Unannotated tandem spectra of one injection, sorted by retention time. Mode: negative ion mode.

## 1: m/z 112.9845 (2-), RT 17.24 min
68.9947 999
112.9844 44

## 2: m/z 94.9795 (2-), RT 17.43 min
76.9690 999
94.9797 414

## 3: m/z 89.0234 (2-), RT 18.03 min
54.1289 8
56.8732 8
58.9375 8
66.9131 9
66.9935 8
69.5547 7
69.6955 7
69.7231 7
69.7473 10
69.8182 7
71.0124 29
72.8209 12
72.8622 9
75.9187 9
76.0215 9
76.0259 11
77.9459 9
79.3223 7
79.3936 10
83.0152 8
83.0608 10
83.0901 7
86.8670 8
87.0066 13
89.0234 999
95.6520 7
96.2257 7
107.8860 9

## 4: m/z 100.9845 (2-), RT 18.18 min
56.9947 999
58.9369 53
60.9922 531
69.9545 41
72.9238 58
72.9420 41
76.1298 47
77.9424 49

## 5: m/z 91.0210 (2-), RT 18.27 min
59.9662 111
74.9898 999
75.9613 47
91.0211 167
93.0004 687

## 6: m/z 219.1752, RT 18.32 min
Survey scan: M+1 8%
77.9522 8
79.9511 6
107.8899 6
111.9939 6
133.9626 7
144.0010 6
219.1756 999

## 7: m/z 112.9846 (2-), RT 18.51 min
68.9947 999
112.9847 44

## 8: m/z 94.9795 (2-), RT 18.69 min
76.9690 999
94.9796 415

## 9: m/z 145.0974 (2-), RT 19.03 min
54.0178 7
58.9100 7
58.9348 8
61.7094 7
63.7608 7
70.1647 8
70.3522 7
73.0391 7
73.2511 8
73.4672 6
76.4183 9
76.5198 9
77.9407 9
79.8329 9
83.5177 11
83.5229 9
83.6013 9
96.1669 7
96.2237 11
97.7593 7
98.7629 6
101.6819 6
134.0268 10
134.0378 10
138.5603 7
145.0976 999
156.3356 13
157.4586 9

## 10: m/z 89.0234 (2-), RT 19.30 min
50.8166 6
60.9009 6
67.6202 8
69.7676 6
70.1389 8
71.0124 33
77.9467 9
78.3531 8
83.4901 8
87.0070 12
89.0235 999
95.4281 8

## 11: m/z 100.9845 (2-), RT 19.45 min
56.9947 999
60.9920 501
67.0103 52
69.8433 62
69.8907 46
70.6900 45
72.8071 48
72.8353 44
72.8458 66
72.8501 51
72.9005 49
72.9245 51
76.0091 45
76.0301 49
76.0458 51
76.0502 59
76.1115 51
79.4228 55
79.4616 53
79.4665 52
83.0712 47
83.1125 46
83.1179 62
87.0271 48
95.7272 44
96.2177 44
105.8000 45
107.8694 48

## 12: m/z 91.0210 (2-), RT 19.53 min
59.9662 110
74.9898 999
75.9613 41
91.0212 183
93.0004 710

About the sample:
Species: Homo sapiens
MS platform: Thermo Q Exactive HF hybrid Orbitrap
Study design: Global polar stool metabolomics in children at high risk of peanut allergy, comparing those who developed peanut allergy with those who stayed tolerant. Stool was sampled in infancy and again in mid-childhood from the same children.
Sample: time: infancy; clinical group: not peanut allergic (tolerant); material: feces; chromatography: HILIC; SeQuant ZIC-pHILIC (150 x 2.1 mm,5um); allergic infant: Tolerant infant
Project: Stool global metabolite levels in peanut allergy (Part 2)
